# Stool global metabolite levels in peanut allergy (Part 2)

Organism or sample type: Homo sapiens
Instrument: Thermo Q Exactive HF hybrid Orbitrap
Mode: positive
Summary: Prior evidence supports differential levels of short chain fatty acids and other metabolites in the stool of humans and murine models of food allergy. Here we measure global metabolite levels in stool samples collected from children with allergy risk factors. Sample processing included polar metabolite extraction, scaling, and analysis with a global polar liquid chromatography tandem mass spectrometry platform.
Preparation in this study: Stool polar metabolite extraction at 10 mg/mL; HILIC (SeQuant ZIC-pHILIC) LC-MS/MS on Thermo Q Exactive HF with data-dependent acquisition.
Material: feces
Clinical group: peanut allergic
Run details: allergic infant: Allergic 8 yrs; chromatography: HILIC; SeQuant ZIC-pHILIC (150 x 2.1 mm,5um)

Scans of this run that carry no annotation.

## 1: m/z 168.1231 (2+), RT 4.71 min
minor: 91.039; 93.055 | intermediate: 150.055; 122.060; 127.051; 59.050 | dominant: 75.045; 151.097; 57.034; 133.086

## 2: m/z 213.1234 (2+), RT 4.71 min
minor: 195.137; 93.070; 177.127; 170.080; 79.055 | intermediate: 135.117; 185.103; 177.103 | dominant: 213.123; 195.113

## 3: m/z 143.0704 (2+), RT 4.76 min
minor: 107.879; 80.743; 59.050; 92.688; 84.439; 92.618; 86.363 | intermediate: 143.071 | dominant: 85.029; 57.034

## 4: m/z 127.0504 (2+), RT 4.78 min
minor: 84.045; 109.040; 81.045; 56.050; 54.035; 82.029 | intermediate: 110.024 | dominant: 127.050

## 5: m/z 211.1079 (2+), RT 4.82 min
minor: 165.102; 96.045; 55.055; 111.055; 194.044 | intermediate: 193.098; 168.102; 121.076; 167.082 | dominant: 211.107

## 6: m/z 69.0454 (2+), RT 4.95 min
dominant: 69.045

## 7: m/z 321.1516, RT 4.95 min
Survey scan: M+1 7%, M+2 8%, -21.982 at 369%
minor: 180.102 | dominant: 321.151

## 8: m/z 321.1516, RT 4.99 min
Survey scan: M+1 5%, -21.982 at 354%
minor: 136.075 | dominant: 321.151

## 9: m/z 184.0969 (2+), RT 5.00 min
minor: 70.066; 124.076; 82.066; 67.055; 116.053 | intermediate: 110.097; 156.103 | dominant: 166.086; 138.091; 184.096

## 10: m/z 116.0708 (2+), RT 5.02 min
minor: 55.055; 71.050; 57.034; 56.050 | intermediate: 98.061; 70.066; 55.019 | dominant: 116.071

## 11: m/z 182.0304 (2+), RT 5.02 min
minor: 154.086; 91.055; 165.067; 132.048 | intermediate: 182.030; 88.022; 164.070; 59.991; 136.076 | dominant: 116.053

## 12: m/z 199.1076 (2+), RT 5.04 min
minor: 70.066; 133.076; 182.082; 109.077; 82.066 | intermediate: 181.097; 156.102; 163.086; 94.066 | dominant: 199.108

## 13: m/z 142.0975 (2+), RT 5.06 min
minor: 98.061; 96.081 | intermediate: 114.103; 58.066 | dominant: 142.098; 72.081

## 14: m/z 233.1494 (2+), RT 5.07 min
minor: 215.141; 132.102; 69.071; 56.050 | intermediate: 74.061; 233.150; 187.144 | dominant: 86.097

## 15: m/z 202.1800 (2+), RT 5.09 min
minor: 62.061; 84.081; 86.097; 184.097; 85.065; 77.934; 55.055 | intermediate: 102.092; 156.102 | dominant: 202.180

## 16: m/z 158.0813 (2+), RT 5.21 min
minor: 140.071; 84.081; 84.045; 112.022; 117.074 | intermediate: 158.081; 69.034; 113.030 | dominant: 112.076

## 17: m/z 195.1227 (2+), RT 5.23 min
minor: 93.071 | intermediate: 83.050; 135.117; 57.034; 59.050; 119.071; 79.055; 73.066 | dominant: 101.060; 55.055

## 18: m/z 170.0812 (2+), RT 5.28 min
minor: 128.071; 82.065; 81.034; 96.081; 110.061 | intermediate: 134.060; 124.076; 126.055 | dominant: 152.071; 170.081

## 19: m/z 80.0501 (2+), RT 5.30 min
minor: 53.039 | dominant: 80.050

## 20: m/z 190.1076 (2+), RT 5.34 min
intermediate: 162.055; 144.138; 86.061; 116.050; 148.097; 112.076; 130.087; 144.044 | dominant: 172.097; 190.107

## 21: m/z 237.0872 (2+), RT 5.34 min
minor: 142.050; 191.082; 126.055; 130.050; 53.039; 68.050 | intermediate: 108.045; 84.045; 80.050 | dominant: 237.087

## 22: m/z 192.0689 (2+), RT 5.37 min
minor: 102.037; 146.061; 192.067 | intermediate: 133.032; 105.001; 174.058; 55.019; 174.113 | dominant: 132.048; 86.061

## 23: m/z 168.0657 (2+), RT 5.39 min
minor: 67.055; 138.055; 96.045; 106.066 | intermediate: 122.060; 94.066 | dominant: 150.055; 168.066

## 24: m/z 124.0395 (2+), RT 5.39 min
minor: 96.045; 78.035; 53.039; 91.788; 83.724; 87.654; 83.718 | intermediate: 80.050 | dominant: 124.040

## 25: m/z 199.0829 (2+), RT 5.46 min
minor: 92.050; 70.066; 171.111; 151.086; 199.083 | intermediate: 163.087; 156.064; 133.076 | dominant: 171.088; 181.097

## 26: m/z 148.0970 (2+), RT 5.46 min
minor: 91.638 | intermediate: 70.066; 71.050; 83.422; 83.514; 96.220; 60.045; 83.562 | dominant: 130.086; 88.076

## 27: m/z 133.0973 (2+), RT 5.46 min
intermediate: 90.092; 86.361; 107.874; 83.486 | dominant: 55.055; 73.066; 115.087; 72.081; 73.040; 98.061

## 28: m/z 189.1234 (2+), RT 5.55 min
minor: 115.051; 55.055; 69.071; 144.101 | intermediate: 189.122 | dominant: 86.097; 72.081

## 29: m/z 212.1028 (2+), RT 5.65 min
minor: 124.075; 126.066; 152.082; 184.097 | intermediate: 58.066; 72.081; 166.086; 123.011; 90.092 | dominant: 194.094

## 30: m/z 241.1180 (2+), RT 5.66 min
minor: 150.128; 124.077; 80.050; 154.086; 79.055 | intermediate: 182.081; 81.071; 223.107 | dominant: 195.149; 241.119

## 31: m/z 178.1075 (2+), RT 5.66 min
minor: 130.086; 160.050; 91.055 | intermediate: 136.097; 133.032; 136.076; 74.061; 178.107; 118.087 | dominant: 160.097

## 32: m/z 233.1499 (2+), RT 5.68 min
minor: 146.060 | intermediate: 233.150; 187.144; 86.097; 132.102; 127.050; 107.050; 56.050; 215.139 | dominant: 74.061

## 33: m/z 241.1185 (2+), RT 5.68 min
minor: 150.128; 80.050; 164.070; 79.055 | intermediate: 182.081; 81.070; 223.108; 124.076 | dominant: 195.149; 241.118

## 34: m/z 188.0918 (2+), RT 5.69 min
minor: 70.066; 80.078; 86.061; 110.061 | intermediate: 170.081; 98.060; 128.071; 146.060 | dominant: 188.092; 142.086

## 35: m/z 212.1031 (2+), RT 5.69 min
minor: 126.066; 184.096; 152.082; 70.065 | intermediate: 58.066; 72.081; 123.011; 166.086; 90.092 | dominant: 194.093

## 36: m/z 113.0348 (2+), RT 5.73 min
minor: 95.024; 68.050 | intermediate: 70.029; 95.061; 96.009 | dominant: 113.035

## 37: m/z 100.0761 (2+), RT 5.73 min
minor: 82.066; 55.055; 83.086; 72.082; 92.780; 84.536; 55.019 | intermediate: 56.050 | dominant: 100.076

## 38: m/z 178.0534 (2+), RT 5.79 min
minor: 100.076; 60.045; 56.050; 84.081 | intermediate: 74.061; 133.032; 118.086; 136.077 | dominant: 160.097; 136.097

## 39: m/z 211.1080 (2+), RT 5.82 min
minor: 194.081; 106.065; 55.055 | intermediate: 193.097; 150.091; 168.102; 176.070; 147.092; 165.102 | dominant: 211.107

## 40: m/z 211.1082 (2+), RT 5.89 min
minor: 80.050 | intermediate: 193.097; 168.102; 176.071; 194.081; 106.065; 55.055; 147.092 | dominant: 211.107; 150.091

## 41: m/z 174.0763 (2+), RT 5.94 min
minor: 69.034; 86.061; 156.065; 100.076; 87.045; 82.066; 71.050 | intermediate: 156.102; 174.076 | dominant: 128.071

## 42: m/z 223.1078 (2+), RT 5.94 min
minor: 68.050; 55.055; 123.055; 160.099; 101.060; 162.091; 176.071 | intermediate: 205.097; 180.102 | dominant: 223.108

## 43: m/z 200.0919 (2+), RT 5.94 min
minor: 122.060; 154.086; 152.071; 172.091; 94.065 | intermediate: 182.081; 136.076; 164.070 | dominant: 200.091; 126.055

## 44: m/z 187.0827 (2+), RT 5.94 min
minor: 169.050; 169.098; 72.082 | intermediate: 144.077; 99.056; 170.056 | dominant: 115.050

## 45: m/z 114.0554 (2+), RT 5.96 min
minor: 79.055; 69.071; 96.081; 97.012; 77.888; 74.608; 77.893; 81.420 | intermediate: 68.050 | dominant: 114.055

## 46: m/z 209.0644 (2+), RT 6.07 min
minor: 84.460; 77.272; 135.092; 77.277; 80.746 | intermediate: 191.081; 114.091; 149.107; 163.123 | dominant: 209.064

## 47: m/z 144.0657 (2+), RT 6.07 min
intermediate: 144.066; 70.066 | dominant: 115.050; 98.060

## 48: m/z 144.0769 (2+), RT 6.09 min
minor: 144.078; 126.055 | intermediate: 70.066 | dominant: 115.050; 98.060

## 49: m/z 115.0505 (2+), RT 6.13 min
minor: 73.065; 73.040; 55.055; 88.040; 100.027; 80.632; 72.045; 107.867 | intermediate: 69.071 | dominant: 115.050

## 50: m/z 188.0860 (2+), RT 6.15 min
intermediate: 142.086; 111.044; 128.071; 101.060; 170.117; 60.045 | dominant: 116.054; 170.081; 115.050; 145.081

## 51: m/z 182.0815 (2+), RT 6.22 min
minor: 101.060; 154.086; 122.060; 108.081; 91.055; 108.045 | intermediate: 164.070; 136.076; 61.029 | dominant: 182.081

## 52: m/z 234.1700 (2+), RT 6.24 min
minor: 55.055; 98.097; 116.107; 59.050; 101.060; 134.118; 70.066; 83.050 | intermediate: 216.159 | dominant: 234.170

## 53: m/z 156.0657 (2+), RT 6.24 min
minor: 60.045; 65.039; 97.029 | intermediate: 114.055; 96.045; 115.050; 110.060; 109.053 | dominant: 138.055; 156.066

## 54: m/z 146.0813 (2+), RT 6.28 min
minor: 57.071 | intermediate: 100.076; 100.113; 84.045; 128.071; 82.066; 110.061; 98.060; 56.050 | dominant: 146.081

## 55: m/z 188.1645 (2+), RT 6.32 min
minor: 170.117; 145.081; 142.086; 88.113 | intermediate: 170.081; 55.055; 101.060; 100.076; 116.054 | dominant: 188.164

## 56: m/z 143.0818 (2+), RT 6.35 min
minor: 80.050 | intermediate: 107.061; 95.061 | dominant: 143.082; 125.071

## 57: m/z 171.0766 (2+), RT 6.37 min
minor: 95.061; 97.077; 125.107; 58.066; 72.045; 89.071; 153.066 | intermediate: 96.069; 125.071 | dominant: 171.076

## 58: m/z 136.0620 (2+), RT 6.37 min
minor: 94.041; 153.029; 92.025; 80.502; 77.004; 84.163; 108.045 | intermediate: 119.035 | dominant: 136.062

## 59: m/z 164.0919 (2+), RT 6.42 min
minor: 75.027; 100.076; 88.076 | intermediate: 136.097; 74.061; 164.092; 136.076; 56.050; 118.086 | dominant: 146.081

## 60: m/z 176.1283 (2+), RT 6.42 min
minor: 158.081; 158.118; 130.086; 72.081; 70.066 | intermediate: 130.065; 112.112; 55.055 | dominant: 130.123; 176.128
